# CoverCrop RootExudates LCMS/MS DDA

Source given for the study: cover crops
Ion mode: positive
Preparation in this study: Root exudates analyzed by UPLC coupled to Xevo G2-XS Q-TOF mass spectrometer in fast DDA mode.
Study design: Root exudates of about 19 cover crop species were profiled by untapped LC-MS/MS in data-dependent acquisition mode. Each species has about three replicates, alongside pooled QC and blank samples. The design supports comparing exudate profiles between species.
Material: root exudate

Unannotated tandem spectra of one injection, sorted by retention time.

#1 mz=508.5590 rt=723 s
M/Z        Height
81.071     38.6
112.043    22.7
125.095    64.7
133.090    38.6
185.143    40.1
201.130    28.8
227.130    28.8
242.054    46.2
274.824    21.2
283.200    20.4
336.217    25.0
367.191    100.0
368.198    36.4
369.193    19.7
387.684    24.2
388.174    19.7
423.128    34.1
424.350    22.7
426.137    20.4
427.428    33.3
469.186    28.0
469.329    22.0

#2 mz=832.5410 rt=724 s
M/Z        Height
103.078    1.3
115.078    1.5
117.086    1.4
151.168    1.3
221.091    5.4
258.817    1.3
290.109    2.4
295.101    1.3
355.080    2.8
367.179    2.0
373.300    1.4
425.165    2.0
503.118    2.0
546.358    2.0
728.284    2.0
732.808    2.2
749.436    1.3
773.373    1.3
792.412    3.1
805.021    3.9
814.615    1.3
832.545    100.0

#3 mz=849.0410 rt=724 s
M/Z        Height
58.998     2.1
175.144    1.8
233.171    2.4
417.751    2.6
442.283    3.4
483.303    1.7
513.550    2.4
524.422    2.1
558.999    1.8
559.675    1.8
566.838    2.2
605.411    3.0
622.229    2.0
677.443    2.4
691.404    1.7
789.446    2.0
809.401    1.7
811.014    1.8
831.495    1.8
832.609    3.7
832.699    1.8
849.041    100.0

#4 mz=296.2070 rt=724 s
M/Z        Height
79.052     37.3
79.057     18.0
107.086    14.2
120.085    34.1
134.097    50.9
184.109    15.5
196.108    19.3
199.112    26.4
199.134    14.8
201.973    18.7
210.129    100.0
210.140    86.6
218.039    21.2
224.149    24.5
225.141    18.7
256.135    18.0
266.173    16.1
268.208    28.3
279.242    21.2
280.133    23.8
282.117    25.7
294.230    26.4

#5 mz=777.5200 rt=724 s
M/Z        Height
133.082    10.9
133.094    11.2
147.108    11.7
179.109    8.3
221.139    7.5
279.094    7.7
279.185    10.4
299.134    6.9
301.198    7.2
323.685    7.2
403.220    13.1
434.145    7.5
491.330    7.5
548.349    7.7
605.407    62.3
605.891    13.3
605.924    12.5
707.158    12.0
721.931    29.9
730.536    7.2
744.509    11.7
777.519    100.0

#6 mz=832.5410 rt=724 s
M/Z        Height
81.070     1.2
118.096    1.1
131.126    1.3
139.109    1.3
200.134    1.5
281.054    2.3
295.108    1.1
355.075    4.2
366.740    1.2
431.271    1.1
461.374    1.8
488.798    1.6
545.145    1.1
718.817    2.5
719.428    1.5
728.357    1.1
744.962    1.1
776.322    1.3
799.864    1.4
816.472    1.9
817.246    1.4
832.545    100.0

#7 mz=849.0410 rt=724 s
M/Z        Height
173.119    2.0
175.137    1.9
291.224    2.2
425.182    1.5
426.290    1.4
448.210    1.7
448.289    1.4
483.342    1.4
505.390    1.9
525.471    1.7
541.050    1.8
584.327    1.4
625.380    1.5
653.646    1.8
702.536    1.4
704.112    1.6
706.003    1.6
745.482    1.7
781.463    1.4
832.492    2.6
832.515    1.5
849.039    100.0

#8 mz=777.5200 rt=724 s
M/Z        Height
99.081     44.1
101.107    40.9
117.091    53.8
133.085    38.7
155.103    32.3
175.134    35.5
186.134    54.8
237.155    49.5
248.159    38.7
266.175    53.8
605.405    100.0
605.918    36.6
649.391    37.7
675.423    38.7
677.448    35.5
705.457    40.9
732.112    33.4
736.964    37.7
747.370    52.7
758.821    33.4
759.698    37.7
773.635    67.8

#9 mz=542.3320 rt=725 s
M/Z        Height
115.967    43.7
124.079    35.7
133.090    100.0
144.074    30.2
166.096    45.2
215.150    50.0
260.207    34.9
289.163    32.5
367.190    42.1
377.228    50.8
421.238    34.9
457.333    28.6
461.158    31.7
514.406    29.4
518.666    34.9

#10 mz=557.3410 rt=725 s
M/Z        Height
85.103     24.3
101.060    27.8
133.087    50.7
166.094    29.9
177.120    29.2
188.112    39.6
195.099    35.4
371.245    22.9
375.211    48.6
516.243    29.2
549.357    59.0
557.333    100.0

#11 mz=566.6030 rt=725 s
M/Z        Height
73.047     40.4
101.062    65.4
139.122    33.7
140.077    59.6
160.121    31.7
233.185    61.6
273.180    31.7
277.185    32.5
298.132    47.1
327.162    100.0
329.347    33.7
365.096    38.5
368.137    31.7
403.068    36.5
436.407    35.6
442.826    31.7
443.797    58.7
513.420    59.6
525.649    96.1
526.308    32.7
527.298    32.7
544.334    71.2

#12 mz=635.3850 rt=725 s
M/Z        Height
207.073    12.8
228.139    7.3
233.182    17.0
259.173    8.6
273.214    7.3
292.030    12.2
293.197    18.8
310.307    11.5
395.193    6.6
423.258    8.6
438.230    12.4
469.142    8.6
576.530    9.1
582.286    7.3
589.361    7.3
591.402    8.2
597.047    7.5
606.412    11.3
613.388    15.0
613.411    9.2
623.901    7.3
635.381    100.0

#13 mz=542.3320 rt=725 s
M/Z        Height
89.061     60.3
122.068    100.0
174.116    61.7
174.125    100.0
232.133    69.9
273.098    67.2
300.230    98.7
361.186    64.4
377.229    56.2
391.191    60.3
421.254    50.7
429.270    53.5
487.066    64.4
491.955    54.8
497.374    75.4
519.003    58.9
533.667    75.4

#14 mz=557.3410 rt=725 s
M/Z        Height
153.166    10.4
193.084    11.2
243.175    13.1
279.095    15.8
381.731    24.3
384.160    16.6
446.310    15.8
463.668    20.1
469.799    17.0
476.252    10.8
497.361    13.5
498.338    13.5
533.696    26.6
557.346    100.0

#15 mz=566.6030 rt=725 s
M/Z        Height
103.039    35.4
113.103    40.3
209.093    54.9
219.122    64.6
268.274    37.8
277.175    47.5
298.356    62.2
316.979    87.8
327.164    39.0
372.260    39.0
407.223    45.1
439.886    50.0
450.404    34.2
458.416    62.2
460.290    37.8
463.373    51.2
485.415    46.4
512.260    50.0
526.228    43.9
544.015    39.0
544.330    100.0
544.743    37.8

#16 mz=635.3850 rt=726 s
M/Z        Height
103.075    21.7
175.096    29.0
177.110    18.8
189.126    32.6
211.012    35.5
282.285    21.0
291.078    18.8
309.290    100.0
322.315    31.2
357.185    21.7
359.201    26.8
431.268    21.7
460.908    18.8
469.293    18.8
491.347    25.4
522.682    72.4
531.983    29.7
590.369    25.4
604.425    40.6
608.394    29.7
617.434    31.2
627.879    21.7

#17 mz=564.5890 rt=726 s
M/Z        Height
71.051     5.8
89.058     5.9
101.057    5.6
152.161    7.5
195.130    7.5
217.146    7.2
264.148    4.8
267.271    100.0
268.278    21.7
298.348    38.9
299.358    9.2
304.315    5.3
308.710    8.0
309.277    6.6
349.273    5.1
367.205    5.0
441.814    18.7
442.797    5.0
454.281    6.2
512.331    6.9
515.399    8.3
518.684    14.0

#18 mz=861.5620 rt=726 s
M/Z        Height
59.050     49.0
103.070    73.5
117.090    40.8
157.123    59.2
186.125    47.0
291.233    49.0
449.209    51.0
465.990    89.8
479.707    59.2
485.105    49.0
514.983    51.0
582.669    49.0
583.261    63.3
634.182    63.3
646.096    47.0
720.105    81.7
720.487    55.1
754.383    49.0
757.301    61.2
769.063    100.0
825.166    42.9
852.431    61.2

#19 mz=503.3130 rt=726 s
M/Z        Height
89.079     77.3
105.077    30.7
173.106    39.8
177.114    100.0
207.096    31.8
269.014    31.8
277.170    31.8
278.218    42.1
295.177    56.8
297.185    57.9
305.098    38.6
367.164    50.0
381.130    37.5
414.335    30.7
442.731    37.5
447.282    40.9
462.214    31.8
462.302    43.2
462.318    52.1
463.179    42.1
463.326    75.0
469.354    48.9

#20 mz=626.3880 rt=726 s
M/Z        Height
107.088    6.6
144.079    5.3
244.151    4.5
251.054    4.5
352.277    4.2
370.191    4.8
388.245    8.2
428.245    5.8
430.324    5.0
484.224    9.1
506.940    4.7
518.329    4.8
523.430    6.3
546.087    12.2
548.173    4.7
556.523    4.2
563.351    5.0
580.348    5.3
583.401    14.3
621.343    4.3
622.358    5.8
626.388    100.0

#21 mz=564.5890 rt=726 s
M/Z        Height
101.059    18.7
127.080    6.4
159.102    8.0
267.269    100.0
268.279    9.9
268.288    7.1
298.349    6.4
299.356    7.3
309.280    21.5
313.194    5.3
358.360    5.3
417.226    8.6
441.791    22.2
441.836    5.6
442.815    5.9
448.214    11.5
505.465    6.1
523.343    8.0
532.359    6.4
545.379    5.3
559.373    7.1
564.589    35.1

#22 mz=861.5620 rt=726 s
M/Z        Height
162.108    1.7
233.181    1.5
405.370    2.5
427.363    2.4
481.309    2.0
519.314    4.8
573.513    1.8
596.809    2.4
609.067    1.7
629.859    2.1
669.622    1.8
707.430    1.7
720.927    2.7
740.827    2.8
760.481    3.0
762.570    2.3
768.973    1.8
801.761    4.8
816.285    1.7
853.421    1.7
859.465    1.8
861.558    100.0

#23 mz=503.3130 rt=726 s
M/Z        Height
101.065    52.6
154.046    57.9
177.113    47.4
184.031    42.1
204.093    82.4
243.099    43.9
259.725    50.9
296.175    100.0
321.242    47.4
349.158    50.9
353.066    52.6
363.208    45.6
380.145    42.1
381.157    42.1
413.264    47.4
439.347    42.1
451.299    75.5
463.181    68.4
463.285    71.9
463.371    57.9
464.185    68.4
485.379    86.0

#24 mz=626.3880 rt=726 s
M/Z        Height
59.055     33.0
89.064     55.0
140.089    30.8
189.120    38.5
208.140    42.9
233.168    28.6
252.116    48.4
326.713    33.0
353.215    48.4
367.186    43.8
434.255    69.3
519.540    33.0
534.007    50.6
555.365    42.9
575.890    28.6
583.408    48.4
583.913    42.9
584.387    100.0
601.862    30.8
604.434    59.4
606.865    28.6
609.351    29.7

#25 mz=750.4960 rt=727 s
M/Z        Height
116.084    8.9
131.093    14.1
138.060    8.9
139.034    8.4
177.132    13.8
373.270    8.4
471.317    10.0
480.358    10.6
536.824    8.4
571.509    8.1
583.393    11.4
591.225    11.4
650.125    8.9
682.623    8.9
683.971    13.5
711.396    8.1
716.478    55.0
716.962    55.3
728.790    14.1
733.479    10.6
737.331    8.9
750.492    100.0

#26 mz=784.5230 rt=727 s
M/Z        Height
57.034     2.4
57.069     4.6
95.086     3.0
117.096    7.5
131.071    2.4
147.108    3.1
186.111    4.1
186.121    2.2
233.178    3.4
269.800    2.2
368.233    2.2
371.302    2.4
414.208    2.8
464.195    2.7
497.319    3.6
583.892    2.2
627.001    2.4
678.435    2.4
714.463    2.4
716.466    3.5
744.412    3.9
784.531    100.0

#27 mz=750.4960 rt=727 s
M/Z        Height
141.092    9.2
173.120    11.2
188.112    15.9
257.134    10.2
286.242    9.5
467.350    8.8
514.970    8.8
548.843    12.9
563.380    9.2
668.861    18.3
686.548    19.7
711.394    12.9
716.457    100.0
716.781    10.5
716.954    41.4
716.975    35.9
717.449    12.5
717.479    30.8
722.974    19.3
729.073    20.7
733.363    11.9
750.502    74.3

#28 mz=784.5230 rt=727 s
M/Z        Height
115.114    3.6
186.122    4.6
194.120    4.9
205.145    5.0
266.114    3.0
272.194    2.9
280.199    7.3
337.206    3.2
451.279    5.6
503.397    6.0
514.312    6.8
515.269    5.3
551.340    3.0
553.253    4.3
553.408    3.0
583.383    4.6
675.074    3.5
717.453    4.5
777.076    3.4
778.834    3.0
779.518    4.1
784.524    100.0

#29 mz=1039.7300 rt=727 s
M/Z        Height
150.116    40.8
328.184    100.0
501.195    36.7
537.209    40.8
557.167    38.8
618.019    38.8
650.782    75.5
677.345    44.9
694.216    42.9
694.921    42.9
746.820    51.0
796.388    38.8
808.010    67.4
868.438    40.8
914.935    49.0
941.934    95.9
945.369    49.0
955.406    40.8
996.524    40.8
996.611    59.2
1004.993   38.8
1019.341   63.3

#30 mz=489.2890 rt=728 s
M/Z        Height
293.230    2.5
448.210    100.0
448.227    23.5
449.214    38.1
449.239    2.9
457.332    7.1
458.342    3.6

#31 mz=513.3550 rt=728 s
M/Z        Height
107.050    37.5
125.963    39.1
133.090    73.4
137.094    51.6
142.950    100.0
153.128    51.6
198.154    43.7
201.165    37.5
229.993    59.4
250.101    76.6
281.166    57.8
310.195    37.5
327.053    42.2
328.191    37.5
335.108    39.1
412.075    40.6
415.209    37.5
432.242    35.9
446.082    40.6
472.324    35.9
476.368    45.3
505.342    43.7

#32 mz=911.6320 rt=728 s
M/Z        Height
66.918     0.7
147.102    0.8
215.144    0.7
229.163    1.4
305.241    0.8
365.133    0.8
411.243    0.8
484.751    2.0
527.457    1.2
607.846    0.8
648.285    0.9
650.412    0.9
672.026    0.9
672.457    1.1
694.449    0.7
700.465    0.8
716.973    1.0
841.471    0.8
850.947    2.1
871.563    0.8
893.485    1.0
911.629    100.0

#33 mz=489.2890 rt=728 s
M/Z        Height
279.194    2.2
421.253    2.0
448.212    100.0
449.202    14.1
449.222    27.5
489.285    3.6

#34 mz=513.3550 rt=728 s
M/Z        Height
71.083     30.8
86.063     42.3
103.041    42.3
135.009    34.6
138.123    28.2
177.092    38.5
211.083    46.2
235.209    28.2
260.196    60.3
273.159    37.2
356.119    28.2
368.299    30.8
375.257    34.6
387.260    37.2
393.216    34.6
422.339    42.3
441.158    30.8
460.370    100.0
471.129    29.5
473.239    30.8
496.404    51.3
497.396    61.5

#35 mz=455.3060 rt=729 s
M/Z        Height
67.053     32.1
115.079    43.8
127.061    27.8
161.102    39.5
171.018    46.0
189.020    94.1
201.175    28.9
204.047    27.8
256.110    78.0
265.111    28.9
291.185    93.0
311.229    26.7
315.166    100.0
316.165    32.1
331.142    29.9
339.170    26.7
342.913    64.2
376.177    26.7
382.258    28.9
411.005    35.3
415.276    32.1
415.330    57.7

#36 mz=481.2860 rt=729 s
M/Z        Height
84.046     38.8
133.080    40.3
153.169    31.4
156.054    43.3
163.087    41.8
176.145    38.8
247.212    32.8
273.154    32.8
274.248    32.8
317.158    31.4
321.153    31.4
347.193    40.3
360.232    64.2
383.165    31.4
397.204    49.3
399.137    100.0
399.195    58.2
400.182    42.7
429.391    38.8
440.276    35.8
441.283    35.8
474.408    32.8

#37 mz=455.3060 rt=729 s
M/Z        Height
121.912    28.2
161.125    29.6
201.126    42.2
203.091    100.0
221.056    36.6
221.067    28.2
246.106    64.8
253.216    32.4
267.056    38.0
285.256    29.6
292.003    31.0
315.156    76.1
346.256    50.7
374.181    47.9
397.262    29.6
414.229    33.8
415.245    38.0
415.314    95.5
416.329    28.2
429.275    28.2
429.992    40.8
437.386    29.6

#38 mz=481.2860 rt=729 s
M/Z        Height
67.055     33.8
71.085     36.7
95.092     55.9
133.094    58.8
143.075    50.0
156.057    85.3
183.090    41.2
203.050    32.4
377.669    33.8
390.854    48.5
393.212    35.3
399.184    44.1
399.204    100.0
400.707    38.2
401.187    35.3
434.231    41.2
436.252    36.7
441.295    57.3
441.323    92.6
444.410    97.1
463.276    35.3
463.349    54.4

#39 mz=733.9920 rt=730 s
M/Z        Height
89.063     40.9
103.077    53.0
117.048    60.6
117.090    100.0
139.110    37.9
147.113    59.1
163.132    42.4
176.131    42.4
178.109    60.6
186.125    56.1
191.125    45.5
285.035    39.4
299.262    60.6
357.074    51.5
399.282    40.9
497.989    77.3
554.354    81.8
628.400    57.6
691.253    42.4
700.485    54.6
712.398    95.5
733.996    96.7

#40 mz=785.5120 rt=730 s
M/Z        Height
144.078    4.7
159.140    3.9
173.152    5.3
188.096    3.3
217.124    4.7
233.167    6.2
281.092    4.4
360.241    4.3
399.281    4.8
433.238    3.8
520.839    6.3
534.196    4.0
554.198    3.4
595.979    4.9
680.951    9.8
683.415    4.5
711.925    3.8
758.117    3.3
763.148    4.5
768.503    3.8
783.241    3.8
785.507    100.0

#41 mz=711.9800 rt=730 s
M/Z        Height
58.038     42.3
115.073    45.8
117.089    54.1
131.068    47.0
175.138    51.3
304.232    54.1
457.201    35.3
544.305    49.4
548.246    35.3
573.227    74.1
583.368    34.1
601.310    48.2
628.401    78.8
629.414    35.3
650.398    48.2
650.431    44.7
651.393    34.1
662.017    98.8
668.444    39.6
678.467    100.0
678.941    44.7
679.463    82.3

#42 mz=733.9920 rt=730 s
M/Z        Height
115.084    23.2
117.101    17.2
151.084    17.2
193.127    60.3
196.012    29.8
217.193    20.5
238.147    20.5
274.171    18.6
540.224    19.9
552.829    51.7
593.664    22.5
617.084    25.8
627.408    21.9
650.939    27.8
675.269    19.9
677.349    42.4
695.337    19.9
699.636    17.9
700.462    100.0
700.963    38.4
702.939    33.1
704.276    19.9

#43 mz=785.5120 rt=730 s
M/Z        Height
57.069     2.0
117.091    4.2
173.163    1.8
207.154    3.6
215.141    3.7
230.160    3.0
245.161    3.2
315.185    2.8
324.844    3.0
327.113    2.2
353.207    2.0
393.219    2.8
482.787    1.8
509.292    2.2
557.295    1.9
571.164    1.8
606.401    2.0
668.621    2.2
739.807    4.0
751.503    1.9
753.990    3.4
785.506    100.0

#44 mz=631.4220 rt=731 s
M/Z        Height
101.092    32.0
155.109    35.1
178.118    30.9
215.135    56.7
261.212    46.4
278.107    30.9
291.220    29.9
309.321    52.6
331.213    42.3
350.190    40.2
366.055    56.7
391.870    100.0
394.155    33.0
413.208    32.0
413.302    30.9
524.808    41.2
537.331    48.5
542.364    33.0
561.378    33.0
573.425    39.2
596.303    44.4
621.039    35.1

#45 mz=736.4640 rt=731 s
M/Z        Height
133.085    55.1
171.112    75.3
212.232    46.4
215.141    56.5
222.147    43.5
233.174    50.7
244.029    43.5
342.222    43.5
375.101    52.2
417.246    52.2
467.170    43.5
491.916    42.0
507.826    47.8
564.438    46.4
588.796    100.0
606.896    55.1
618.610    47.8
677.360    59.4
700.470    65.2
710.451    65.2
715.943    43.5
723.178    53.6

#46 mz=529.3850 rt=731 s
M/Z        Height
187.149    5.6
248.281    5.0
265.010    4.8
267.291    8.1
288.208    4.8
293.269    5.0
311.127    7.2
311.164    6.0
341.310    7.4
412.848    4.6
415.201    4.8
441.135    7.9
448.209    100.0
449.204    8.9
474.125    7.0
475.385    6.0
477.966    5.2
490.313    5.2
493.397    4.6
512.309    4.8
520.866    4.8

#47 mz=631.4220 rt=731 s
M/Z        Height
117.087    37.9
134.088    74.2
195.123    40.9
231.134    100.0
257.170    80.3
287.245    42.4
336.082    39.4
391.368    42.4
395.293    44.0
438.249    53.0
456.403    39.4
476.317    37.9
486.827    48.5
536.131    45.4
556.767    39.4
559.519    44.0
579.353    42.4
584.133    50.0
592.318    45.4
596.389    48.5
600.280    50.0
612.060    48.5

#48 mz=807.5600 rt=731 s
M/Z        Height
170.116    1.9
259.150    1.9
283.186    3.9
559.346    1.8
575.150    2.4
583.887    2.3
591.308    2.2
600.733    3.3
606.405    2.9
606.423    2.4
606.880    2.6
636.877    1.9
660.879    2.8
679.169    2.1
694.099    2.9
723.500    1.8
743.683    3.8
773.539    3.0
774.995    3.0
781.426    2.8
786.484    1.9
807.567    100.0

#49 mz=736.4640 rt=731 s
M/Z        Height
159.134    3.5
217.137    8.1
238.155    2.6
242.095    2.6
297.191    2.5
342.220    2.5
395.250    2.6
459.297    2.6
499.388    3.1
508.280    3.7
519.020    6.0
526.343    3.1
527.374    6.8
550.341    3.4
553.035    2.7
593.812    2.5
697.444    4.5
700.484    4.5
702.945    7.1
707.466    7.3
708.109    4.8
736.472    100.0

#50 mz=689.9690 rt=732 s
M/Z        Height
81.071     55.2
115.080    45.5
117.092    78.9
186.132    60.1
191.126    32.6
219.153    33.5
233.183    32.6
399.199    35.5
452.283    32.6
529.866    39.4
549.477    78.9
549.498    47.3
550.500    34.5
567.782    50.3
568.380    58.2
578.522    32.6
615.441    45.4
650.778    31.6
656.423    44.4
656.457    47.3
656.954    100.0
657.446    44.4

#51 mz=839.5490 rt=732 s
M/Z        Height
166.127    1.1
174.122    1.0
177.042    1.5
205.101    1.0
263.198    1.1
281.150    1.1
551.333    1.5
551.357    1.1
566.453    1.0
582.421    1.2
587.073    1.7
592.234    1.1
628.428    2.4
628.909    2.2
671.516    1.2
690.104    1.2
755.014    1.1
782.280    1.2
793.362    1.1
820.106    1.3
822.598    1.2
839.547    100.0

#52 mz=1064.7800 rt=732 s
M/Z        Height
101.061    14.1
159.097    6.4
159.104    2.8
177.108    4.0
217.141    4.8
217.151    9.0
234.182    3.5
275.187    11.9
389.304    3.5
539.527    6.6
583.430    3.2
628.408    2.8
634.340    3.2
717.296    2.8
814.199    3.3
817.548    3.5
835.121    3.0
965.990    2.8
996.695    4.1
1008.482   4.0
1022.274   3.9
1064.773   100.0

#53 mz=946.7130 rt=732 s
M/Z        Height
101.098    12.9
115.082    10.3
117.091    33.0
157.123    100.0
175.128    13.7
215.163    41.8
215.172    17.8
233.165    7.4
339.128    9.2
367.275    6.6
408.310    6.6
464.189    6.9
562.863    9.8
562.884    12.4
634.868    8.7
704.491    12.4
713.447    7.1
736.485    7.4
766.473    7.4
867.442    7.1
927.263    7.4
946.717    66.5

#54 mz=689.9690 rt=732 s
M/Z        Height
131.075    22.0
132.081    17.2
133.088    18.8
158.101    19.9
179.117    23.7
193.117    29.6
245.153    45.2
275.092    26.3
311.261    22.6
436.386    15.1
540.353    28.5
549.484    100.0
549.517    24.7
555.369    22.6
563.383    28.5
591.478    19.4
637.400    18.8
654.011    17.7
656.434    69.9
656.949    24.2
660.380    15.6
670.743    17.7

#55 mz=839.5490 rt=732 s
M/Z        Height
152.052    1.3
161.126    1.0
223.156    1.3
414.317    1.0
448.201    1.4
472.554    0.8
496.192    0.9
565.383    1.1
612.391    1.3
628.907    1.2
651.646    1.0
656.437    0.9
661.073    0.8
673.349    2.1
684.985    1.0
687.413    1.0
701.368    1.2
773.492    1.8
789.995    1.8
810.239    1.1
817.180    1.6
839.555    100.0

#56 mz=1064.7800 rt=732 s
M/Z        Height
74.901     3.3
101.057    8.0
101.062    29.1
175.131    5.6
217.146    11.0
405.298    3.3
408.312    3.6
465.367    3.6
541.390    4.7
581.461    5.2
676.717    3.6
705.500    3.3
722.992    4.9
726.333    3.4
765.215    3.6
1007.602   4.0
1033.693   3.6
1044.266   4.9
1047.653   3.4
1048.642   4.6
1051.806   15.0
1064.779   100.0

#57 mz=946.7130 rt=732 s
M/Z        Height
59.046     4.2
99.091     3.0
101.096    3.6
115.075    5.2
117.092    2.8
157.123    29.8
159.134    4.6
175.135    6.0
215.166    16.3
216.163    2.8
273.208    3.1
291.220    3.1
389.292    2.7
506.377    4.5
581.420    3.1
584.390    4.2
590.392    4.0
883.210    3.1
903.029    3.1
906.090    3.1
930.669    3.9
946.706    100.0

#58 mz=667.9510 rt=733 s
M/Z        Height
117.095    36.1
159.140    13.7
175.132    30.4
215.154    34.1
219.795    11.0
224.161    12.0
283.248    15.4
283.266    100.0
284.262    19.7
311.279    17.4
311.295    91.6
311.307    26.8
353.234    11.0
444.146    17.1
511.774    13.0
584.865    16.1
627.369    11.4
639.439    13.0
645.397    13.5
647.644    13.7
656.098    12.7
661.449    15.1

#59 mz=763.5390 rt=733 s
M/Z        Height
175.144    53.0
186.125    19.0
195.117    45.5
222.805    46.2
268.162    38.6
281.145    19.0
319.141    19.7
396.387    19.7
419.290    25.0
490.441    20.5
540.366    21.2
561.455    42.4
562.375    100.0
562.840    19.7
583.896    47.7
584.375    22.0
597.222    26.5
650.020    25.8
707.046    36.4
711.358    37.1
712.664    22.0
735.398    43.2

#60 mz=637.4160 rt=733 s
M/Z        Height
90.070     9.8
137.030    6.4
157.103    6.6
215.145    7.1
249.078    6.7
277.763    4.3
283.264    15.2
305.286    4.3
311.019    4.3
311.294    33.5
356.348    4.5
358.223    9.0
389.247    6.7
445.945    6.9
497.814    6.4
539.400    8.7
552.344    6.3
562.870    6.7
564.318    5.8
574.087    5.5
606.366    6.3
637.420    100.0

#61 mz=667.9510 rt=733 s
M/Z        Height
99.086     8.4
131.064    9.7
175.127    12.3
175.135    13.9
201.135    18.9
207.181    10.7
210.126    16.3
233.177    8.9
283.264    100.0
283.274    43.1
284.262    6.8
311.288    29.2
311.302    85.2
362.192    8.6
428.311    7.4
474.194    9.5
505.353    6.8
593.385    7.4
594.399    11.7
631.811    19.6
639.388    6.6
645.392    7.6

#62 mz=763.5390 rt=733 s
M/Z        Height
81.067     35.9
117.102    53.8
133.096    34.6
158.087    34.6
159.151    83.3
166.098    41.0
185.113    39.7
185.120    39.7
186.131    48.7
191.123    35.9
299.256    53.8
323.310    38.5
387.895    37.2
431.277    38.5
500.978    47.4
540.849    56.4
594.230    38.5
661.574    41.0
661.595    49.7
730.509    35.9
742.332    62.8
744.785    100.0

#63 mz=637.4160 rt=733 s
M/Z        Height
99.086     16.3
117.091    21.9
143.122    16.9
268.086    17.4
283.263    100.0
283.286    39.3
311.299    48.3
327.140    25.8
335.259    38.8
341.116    23.6
342.226    15.7
356.854    15.7
369.211    22.5
389.174    15.7
393.192    27.5
399.287    21.9
410.072    18.5
507.191    18.0
519.359    25.3
535.271    18.5
597.332    22.5
620.474    28.7
